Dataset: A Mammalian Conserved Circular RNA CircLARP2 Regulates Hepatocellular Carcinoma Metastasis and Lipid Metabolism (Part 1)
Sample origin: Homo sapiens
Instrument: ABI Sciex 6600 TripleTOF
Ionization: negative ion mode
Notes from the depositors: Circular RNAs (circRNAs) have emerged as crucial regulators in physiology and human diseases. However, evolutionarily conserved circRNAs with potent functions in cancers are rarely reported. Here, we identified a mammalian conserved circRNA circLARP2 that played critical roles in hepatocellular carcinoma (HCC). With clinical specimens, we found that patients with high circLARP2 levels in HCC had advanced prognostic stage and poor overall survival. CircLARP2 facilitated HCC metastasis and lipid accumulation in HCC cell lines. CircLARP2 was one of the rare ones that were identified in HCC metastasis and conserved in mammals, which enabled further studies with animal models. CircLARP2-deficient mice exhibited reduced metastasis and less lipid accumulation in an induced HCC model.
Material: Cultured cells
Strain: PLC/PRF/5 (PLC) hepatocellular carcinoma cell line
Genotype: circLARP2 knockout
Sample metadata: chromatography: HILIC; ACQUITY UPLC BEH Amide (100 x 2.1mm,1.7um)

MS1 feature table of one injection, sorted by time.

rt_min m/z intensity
8.60 403.9934 2.4e3
8.60 259.0239 1.5e3
8.60 608.0809 1.3e3
8.60 540.0522 1.1e3
8.60 112.0139 1.1e3
8.60 613.1437 1.1e3
8.60 248.0233 1.0e3
8.63 788.2580 2.2e3
8.64 758.2434 1.3e3
8.64 182.0591 3.5e3
8.64 254.9121 1.6e3
8.64 171.1386 1.1e3
8.68 296.9827 1.8e3
8.70 515.2947 1.7e3
8.70 254.9137 1.4e3
8.72 217.0034 2.4e3
8.72 295.9949 1.4e3
8.73 236.9018 2.7e3
8.74 368.0587 2.6e3
8.74 497.1000 1.4e3
8.76 385.0076 1.1e3
8.79 294.9931 8.6e3
8.79 372.9701 1.6e3
8.81 482.1014 4.5e3
8.81 174.9461 2.8e3
8.81 129.0187 2.1e3
8.82 740.2897 1.3e3
8.83 387.1166 2.1e3
8.83 239.0166 1.8e3
8.83 483.1049 1.1e3
8.84 350.1010 2.8e3
8.85 190.0182 1.2e3
8.85 248.0232 1.3e3
8.87 323.0278 1.5e3
8.87 280.0384 1.2e3
8.88 131.0816 1.2e3
8.89 350.1026 2.5e3
8.89 295.9932 1.2e3
8.91 247.0382 1.8e3
8.91 204.0329 1.6e3
8.92 426.0809 3.0e3
8.92 217.0014 2.3e3
8.92 173.1050 1.1e3
8.95 195.0503 1.1e3
8.95 171.1380 1.2e3
8.97 234.9130 2.5e3
8.97 204.0334 1.9e3
8.97 684.2717 1.1e3
8.99 248.0262 1.1e3
8.99 683.2689 2.9e3
8.99 426.0183 1.6e3
8.99 300.0471 1.4e3
9.00 565.0482 1.1e3
9.01 239.0145 1.6e3
9.02 217.0027 1.9e3
9.02 247.0403 1.7e3
9.02 182.0579 1.4e3
9.02 236.9066 1.1e3
9.03 372.9735 1.4e3
9.04 239.0182 1.7e3
9.05 236.9021 1.1e3
9.05 195.0490 1.3e3
9.06 248.0224 1.2e3
9.06 300.0491 1.1e3
9.07 426.0196 1.5e3
9.07 131.0813 1.2e3
9.07 323.0314 1.1e3
9.09 247.0391 1.5e3
9.09 372.9726 1.2e3
9.09 427.0737 1.4e3
9.09 183.0434 1.0e3
9.10 145.0976 2.4e3
9.10 239.0150 1.7e3
9.11 193.0231 1.6e3
9.11 236.9870 1.1e3
9.12 239.0183 1.4e3
9.12 116.9283 1.2e3
9.13 154.9452 1.3e3
9.13 426.0223 1.3e3
9.14 368.0548 1.9e3
9.14 296.0370 1.5e3
9.14 427.0748 1.4e3
9.14 182.0580 1.2e3
9.14 131.0819 1.0e3
9.14 368.0583 1.6e3
9.16 129.0195 1.6e3
9.18 296.0329 1.2e3
9.19 61.0149 2.0e3
9.19 239.0155 1.8e3
9.19 194.9055 1.2e3
9.20 129.0175 1.7e3
9.20 372.9671 1.2e3
9.20 293.9945 1.5e3
9.21 190.0174 1.4e3
9.23 247.0398 1.3e3
9.25 174.9466 1.7e3
9.26 427.0804 1.0e3
9.27 296.0364 1.5e3
9.27 323.0280 1.0e3
9.29 204.0316 1.3e3
9.30 346.0562 1.4e3
9.31 296.0348 1.1e3
9.31 482.1007 1.9e3
9.31 300.0487 1.0e3
9.32 217.0045 1.9e3
9.32 129.0187 1.6e3
9.32 190.0168 1.4e3
9.32 242.0827 1.3e3
9.33 296.0398 1.3e3
9.33 166.9830 1.2e3
9.34 195.0509 1.2e3
9.35 61.0166 1.6e3
9.35 155.0460 1.0e3
9.36 217.0013 2.1e3
9.36 116.9282 1.2e3
9.37 195.0470 1.1e3
9.38 368.0587 1.2e3
9.38 248.9723 1.1e3
9.39 350.1026 1.4e3
9.39 182.0580 1.1e3
9.40 372.9699 1.0e3
9.41 112.0397 2.1e3
9.44 242.0787 1.4e3
9.45 296.0395 1.1e3
9.45 426.0247 1.0e3
9.46 294.9909 4.9e3
9.46 204.0323 1.3e3
9.47 157.1223 1.6e3
9.48 195.0497 1.2e3
9.49 296.0353 1.2e3
9.49 372.9697 1.1e3
9.49 116.9268 1.1e3
9.50 368.0603 1.0e3
9.51 683.2741 1.3e3
9.51 201.0243 1.1e3
9.51 190.0169 1.3e3
9.51 236.9872 1.2e3
9.52 293.9965 1.6e3
9.52 350.1038 1.1e3
9.52 294.9930 5.3e3
9.52 193.0233 1.4e3
9.53 296.0391 1.2e3
9.53 247.0402 1.2e3
9.53 368.0567 1.1e3
9.54 116.9283 1.2e3
9.55 166.9825 1.3e3
9.55 346.0530 1.1e3
9.55 201.0273 1.1e3
9.56 193.0266 1.1e3
9.62 174.9470 1.1e3
9.63 154.0617 8.8e3
9.64 136.9359 2.1e3
9.67 172.9576 3.2e3
9.68 154.9470 4.4e3
9.75 265.1475 1.4e3
9.75 194.9053 2.9e3
9.76 680.0341 1.4e3
9.87 556.0009 3.1e3
9.87 188.9389 1.3e3
9.92 255.2324 2.1e3
9.92 141.0180 1.2e3
10.07 219.1743 1.3e3
10.17 258.9201 2.5e3
10.18 219.1776 1.1e3
10.23 248.9713 3.9e3
10.29 188.9401 1.7e3
10.33 119.0161 1.6e3
10.33 199.1698 1.2e3
10.34 172.9572 1.8e3
10.34 119.9465 1.5e3
10.35 136.9390 1.3e3
10.36 99.9266 1.9e3
10.38 183.1390 1.9e3
10.39 114.9347 1.3e3
10.41 250.1434 1.7e3
10.42 171.1381 5.5e3
10.42 255.2350 3.1e3
10.43 255.2316 3.9e3
10.43 78.9668 1.1e3
10.44 129.0912 1.1e3
10.44 265.1478 1.9e3
10.45 283.2634 2.8e3
10.46 152.0330 1.3e3
10.47 188.9385 1.5e3
10.49 94.9800 7.6e3
10.49 75.9619 1.6e3
10.51 114.9352 1.3e3
10.51 219.1739 1.7e3
10.52 183.0009 1.0e3
10.52 220.1505 1.3e3
10.53 152.0350 1.5e3
10.54 95.9787 1.1e3
10.54 227.2045 1.1e3
10.56 223.0276 1.1e3
10.57 250.1450 2.0e3
10.58 172.9571 2.6e3
10.58 183.1386 2.2e3
10.59 183.0049 1.1e3
10.59 136.9360 1.7e3
10.60 77.9692 1.6e3
10.60 114.9349 1.8e3
10.61 154.9466 3.6e3
10.61 78.9664 1.0e3
10.62 199.1695 2.0e3
10.62 227.2022 1.3e3
10.62 265.1469 2.3e3
10.62 152.0378 1.4e3
10.63 220.1460 1.5e3
10.64 99.9251 3.5e3
10.64 152.0345 1.9e3
10.64 188.9383 1.1e3
10.64 136.9380 1.4e3
10.64 183.0033 1.3e3
10.65 248.9724 3.3e3
10.66 129.0912 1.3e3
10.66 250.1437 1.7e3
10.66 119.0161 1.6e3
10.66 136.9350 1.4e3
10.67 183.1375 2.5e3
10.67 231.9446 1.3e3
10.67 79.9568 1.1e3
10.67 199.1697 2.3e3
10.68 219.1772 1.6e3
10.68 196.0109 1.6e3
10.69 172.9583 2.1e3
10.70 134.8972 1.4e3
10.73 220.1489 1.9e3
10.74 166.0503 1.3e3
10.75 250.1450 1.7e3
10.75 188.9376 1.1e3
10.76 117.9280 1.7e3
10.76 220.1459 1.8e3
10.76 183.0060 1.2e3
10.77 136.9358 1.6e3
10.77 141.9230 1.2e3
10.77 96.9599 2.0e3
10.77 141.0158 1.5e3
10.78 231.9428 1.4e3
10.78 183.0021 1.2e3
10.80 233.1541 3.4e3
10.80 134.8939 1.7e3
10.82 231.9403 1.2e3
10.82 135.9705 3.9e3
10.83 248.9707 3.6e3
10.83 265.1490 2.1e3
10.83 119.0186 1.1e3
10.83 223.0302 1.2e3
10.84 158.1277 2.0e3
10.84 220.1482 1.8e3
10.84 96.9600 1.7e3
10.85 183.0049 1.3e3
10.85 185.1553 3.2e3
10.86 283.2638 3.0e3
10.86 141.0175 1.8e3
10.86 250.1433 2.1e3
10.86 231.9469 1.5e3
10.87 265.1439 2.2e3
10.88 219.1747 1.7e3
10.88 199.1683 2.8e3
10.88 265.1484 2.4e3
10.88 129.0914 2.0e3
10.88 172.9572 2.0e3
10.89 232.9228 1.3e3
10.89 114.9353 1.6e3
10.90 143.1071 4.9e3
10.90 152.0352 1.5e3
10.90 227.2020 1.3e3
10.90 265.1462 2.2e3
10.91 158.1266 1.7e3
10.92 154.9462 2.8e3
10.92 119.0156 1.2e3
10.93 255.2359 4.0e3
10.93 223.0273 1.5e3
10.93 227.1989 1.2e3
10.93 250.1474 1.7e3
10.93 183.0019 1.2e3
10.94 233.1559 3.1e3
10.94 219.1761 1.8e3
10.95 220.1474 1.6e3
10.95 119.9462 1.6e3
10.96 138.0188 3.4e3
10.96 199.1686 2.3e3
10.96 196.0095 1.5e3
10.98 135.9718 3.7e3
10.98 231.9447 1.3e3
10.99 220.1500 1.8e3
10.99 158.1274 1.8e3
10.99 141.0141 1.6e3
11.00 255.2315 3.5e3
11.01 152.0358 1.5e3
11.01 220.1461 1.8e3
11.01 99.9251 4.4e3
11.01 183.0025 1.4e3
11.02 77.9691 1.1e3
11.02 172.1422 1.1e3
11.03 223.0276 1.5e3
11.03 138.0196 3.8e3
11.03 129.0917 1.5e3
11.03 256.2360 1.1e3
11.04 154.9481 3.0e3
11.04 265.1481 2.5e3
11.04 166.0498 1.3e3
11.05 250.1444 2.2e3
11.05 114.9348 1.9e3
11.06 154.9454 2.4e3
11.06 141.9253 1.6e3
11.06 172.9587 1.6e3
11.06 183.0054 1.4e3
11.07 219.1727 1.6e3
11.07 199.1695 2.6e3
11.07 196.0129 1.4e3
11.08 227.1999 1.4e3
11.08 172.1417 1.0e3
11.09 89.0240 2.5e3
11.09 219.1760 2.3e3
11.09 141.9223 1.7e3
11.09 149.0237 1.2e3
11.10 250.1422 1.8e3
11.10 158.1250 1.9e3
11.10 119.0167 1.0e3
11.10 241.2158 1.1e3
11.11 180.0327 5.2e3
11.11 283.2611 3.2e3
11.11 154.9481 2.1e3
11.12 255.2324 4.4e3
11.13 152.0346 1.7e3
11.13 183.0029 1.2e3
11.13 234.1582 1.1e3
11.14 199.1728 3.1e3
11.14 283.2658 2.7e3
11.14 250.1441 2.2e3
11.14 231.9433 1.8e3
11.14 227.1994 1.2e3
11.15 220.1462 1.9e3
11.15 141.0160 1.9e3
11.15 227.2049 1.1e3
11.15 114.9343 2.0e3
11.16 220.1494 2.0e3
11.16 219.1778 1.7e3
11.16 149.0238 1.3e3
11.17 134.8915 1.2e3
11.18 152.0329 1.4e3
11.18 171.1384 8.9e3
11.18 219.1747 1.9e3
11.20 172.1436 1.2e3
11.20 166.0495 1.0e3
11.21 158.1281 1.7e3
11.22 172.9552 1.4e3
11.22 154.9454 1.8e3
11.22 183.0022 1.4e3
11.22 134.8938 1.8e3
11.22 117.9270 1.6e3
11.22 309.1729 1.1e3
11.23 149.0236 1.7e3
11.23 138.0188 2.7e3
11.23 236.0946 1.1e3
11.24 62.9851 1.9e3
11.24 135.0450 1.3e3
11.24 154.9490 2.3e3
11.24 79.9570 1.3e3
11.25 141.9236 1.5e3
11.26 185.1535 4.0e3
11.27 250.1458 2.2e3
11.27 117.9301 1.8e3
11.27 265.1434 2.3e3
11.28 121.0288 6.4e3
11.28 138.0203 2.7e3
11.29 183.0052 1.5e3
11.29 129.0932 1.4e3
11.29 374.8802 1.1e3
11.30 283.2619 2.7e3
11.31 62.9868 1.4e3
11.31 233.1546 3.9e3
11.33 135.9702 4.3e3
11.34 220.1480 1.9e3
11.34 180.0329 4.5e3
11.34 250.1484 1.9e3
11.34 265.1469 2.8e3
11.35 141.0185 2.0e3
11.35 220.1443 1.9e3
11.35 117.9286 1.8e3
11.36 283.2637 2.8e3
11.36 141.0158 1.8e3
11.36 197.0218 1.2e3
11.36 87.0088 1.2e3
11.36 136.9365 1.2e3
11.37 227.1998 1.3e3
11.37 119.0154 1.2e3
11.37 79.9565 1.1e3
11.38 196.0096 1.7e3
11.38 250.1435 1.9e3
11.38 158.1258 1.9e3
11.38 114.9362 1.7e3
11.39 154.9477 1.8e3
11.40 220.1486 1.7e3
11.40 233.1533 3.8e3
11.40 293.1806 1.1e3
11.40 172.1426 1.1e3
11.41 255.2298 3.4e3
11.42 183.0042 1.8e3
